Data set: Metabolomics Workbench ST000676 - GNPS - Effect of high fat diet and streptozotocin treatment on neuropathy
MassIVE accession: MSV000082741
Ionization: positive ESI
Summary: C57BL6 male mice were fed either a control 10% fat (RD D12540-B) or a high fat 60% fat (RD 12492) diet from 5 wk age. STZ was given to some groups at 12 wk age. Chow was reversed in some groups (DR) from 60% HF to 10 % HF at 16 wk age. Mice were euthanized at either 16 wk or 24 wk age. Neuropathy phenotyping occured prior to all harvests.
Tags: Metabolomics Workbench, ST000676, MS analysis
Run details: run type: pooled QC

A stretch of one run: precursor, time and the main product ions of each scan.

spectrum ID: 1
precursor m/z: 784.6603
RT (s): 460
# mz  Int. [%]
604.600  54
622.612  81
766.646  8
784.656  100

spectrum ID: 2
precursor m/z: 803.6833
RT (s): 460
# mz  Int. [%]
184.072  26
313.273  7
314.281  5
339.288  21
340.292  17
341.303  21
342.309  18
367.318  8
368.324  6
604.591  6
605.547  14
605.591  14
606.551  95
621.597  6
622.610  13
623.612  60
624.563  35
640.620  21
641.623  100
760.528  9
785.656  53
786.617  4

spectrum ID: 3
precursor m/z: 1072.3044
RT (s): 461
# mz  Int. [%]
221.083  1
267.003  1
281.054  4
297.079  1
341.020  3
355.071  12
371.099  12
415.041  1
429.089  8
445.122  8
503.107  4
519.124  1
519.149  1
577.119  1
577.151  1
664.438  1
741.204  1
1037.267  11
1038.307  1
1072.304  100

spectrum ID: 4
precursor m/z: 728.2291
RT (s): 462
# mz  Int. [%]
339.289  100
390.277  51
462.296  8
587.539  38

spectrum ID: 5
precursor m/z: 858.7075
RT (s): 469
# mz  Int. [%]
184.073  5
620.562  1
673.619  19
757.577  1
782.643  2
782.671  2
798.509  1
800.650  3
800.702  2
813.665  1
858.709  100

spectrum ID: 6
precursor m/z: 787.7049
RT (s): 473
# mz  Int. [%]
125.000  5
184.072  100
769.660  26
785.152  8

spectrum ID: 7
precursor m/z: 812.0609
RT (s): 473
# mz  Int. [%]
264.268  22
265.271  16
613.610  22
630.617  12
631.620  62
649.631  9
793.671  100
794.672  5

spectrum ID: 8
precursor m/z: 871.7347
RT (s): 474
# mz  Int. [%]
184.072  14
686.617  6
766.656  5
795.676  5
813.682  100
871.741  68

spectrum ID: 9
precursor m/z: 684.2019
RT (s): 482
# mz  Int. [%]
147.066  1
207.031  3
221.084  6
266.998  2
281.051  4
295.105  1
341.018  19
355.070  13
400.983  2
429.088  31
489.055  1
684.202  100

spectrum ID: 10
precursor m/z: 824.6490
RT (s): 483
# mz  Int. [%]
184.073  5
264.268  4
278.284  3
626.622  4
644.632  16
662.646  3
683.596  8
806.683  40
824.657  100

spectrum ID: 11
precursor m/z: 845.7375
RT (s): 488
# mz  Int. [%]
184.073  37
185.077  11
186.077  7
630.613  8
648.628  33
660.599  34
666.639  67
787.669  11
810.677  34
828.689  100

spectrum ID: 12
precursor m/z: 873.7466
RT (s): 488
# mz  Int. [%]
184.073  16
687.629  7
688.630  73
815.700  100

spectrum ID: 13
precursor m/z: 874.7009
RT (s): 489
# mz  Int. [%]
184.073  9
689.642  38
816.647  100

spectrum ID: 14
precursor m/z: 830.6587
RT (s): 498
# mz  Int. [%]
184.073  7
264.268  6
265.272  5
631.620  8
632.623  23
648.625  5
649.627  11
650.634  30
668.647  8
812.687  100

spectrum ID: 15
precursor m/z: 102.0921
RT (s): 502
# mz  Int. [%]
60.047  100
60.084  14
102.092  76

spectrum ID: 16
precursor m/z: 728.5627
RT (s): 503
# mz  Int. [%]
311.230  1
339.286  26
383.316  11
390.274  15
455.307  2
462.294  2
587.535  8
623.504  3
728.565  100

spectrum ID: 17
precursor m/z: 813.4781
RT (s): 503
# mz  Int. [%]
184.072  6
264.267  15
265.271  10
614.621  7
615.624  22
617.640  5
632.631  21
633.633  50
651.645  12
794.682  11
795.685  100

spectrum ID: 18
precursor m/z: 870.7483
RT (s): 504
# mz  Int. [%]
59.063  4
184.072  3
264.267  4
614.620  5
632.633  19
650.644  4
794.684  45
812.695  14
870.744  100

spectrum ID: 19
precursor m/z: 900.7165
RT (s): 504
# mz  Int. [%]
184.073  8
632.635  5
633.635  8
715.657  5
794.683  11
795.688  32
812.695  7
813.701  15
842.662  100

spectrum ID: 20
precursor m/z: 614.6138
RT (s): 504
# mz  Int. [%]
264.269  65
313.273  22
327.292  4
341.304  24
579.533  66
597.542  5
614.621  100

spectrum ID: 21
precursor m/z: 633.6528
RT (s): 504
# mz  Int. [%]
252.268  8
253.270  6
264.269  100
265.272  78
282.279  15
283.281  11
603.625  14
615.627  42

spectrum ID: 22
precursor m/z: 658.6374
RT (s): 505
# mz  Int. [%]
252.271  9
264.270  100
282.273  13
290.279  4
292.293  15
292.319  6
310.316  4
386.334  7
553.492  10
628.652  6
640.609  4
640.631  20
640.656  15
641.544  8

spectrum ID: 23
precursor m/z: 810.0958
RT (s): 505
# mz  Int. [%]
184.074  22
264.269  18
390.272  12
392.287  22
392.306  9
419.331  12
419.352  38
419.368  24
421.367  60
626.592  18
627.516  9
630.616  62
632.652  22
669.599  14
669.625  25
750.546  20
750.581  10
751.522  26
782.568  10
791.676  15
792.675  100
792.698  17

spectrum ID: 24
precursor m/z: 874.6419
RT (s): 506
# mz  Int. [%]
184.073  13
689.642  56
815.699  6
816.698  100

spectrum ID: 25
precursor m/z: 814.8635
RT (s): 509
# mz  Int. [%]
184.073  27
264.268  6
265.271  6
284.294  4
616.630  9
633.634  7
634.645  72
652.658  100
796.691  63

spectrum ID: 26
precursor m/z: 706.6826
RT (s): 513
# mz  Int. [%]
184.072  7
263.237  8
407.312  72
409.329  100
435.341  66
573.483  66
601.518  81
689.567  21
706.676  13

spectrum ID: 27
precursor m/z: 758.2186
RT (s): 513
# mz  Int. [%]
147.066  2
207.033  2
221.084  4
267.001  1
281.051  17
295.104  1
326.964  1
341.016  8
355.069  6
415.036  6
429.087  10
503.108  15
758.220  100

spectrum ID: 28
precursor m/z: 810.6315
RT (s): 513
# mz  Int. [%]
184.074  2
264.268  4
392.290  2
419.350  5
612.605  2
627.529  2
630.619  10
648.613  1
648.637  1
669.605  2
751.531  3
792.666  19
810.640  100

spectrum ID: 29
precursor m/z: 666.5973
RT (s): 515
# mz  Int. [%]
339.288  7
341.306  26
365.303  24
367.323  8
369.340  6
631.563  100
648.629  5
648.657  10
649.571  5
666.607  70

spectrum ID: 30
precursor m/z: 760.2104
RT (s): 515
# mz  Int. [%]
184.073  26
221.083  2
223.084  1
281.053  6
282.053  2
283.047  3
341.015  2
343.016  3
355.070  2
415.048  1
417.037  2
429.085  3
430.083  1
431.089  4
503.102  2
504.114  2
505.103  6
760.220  100
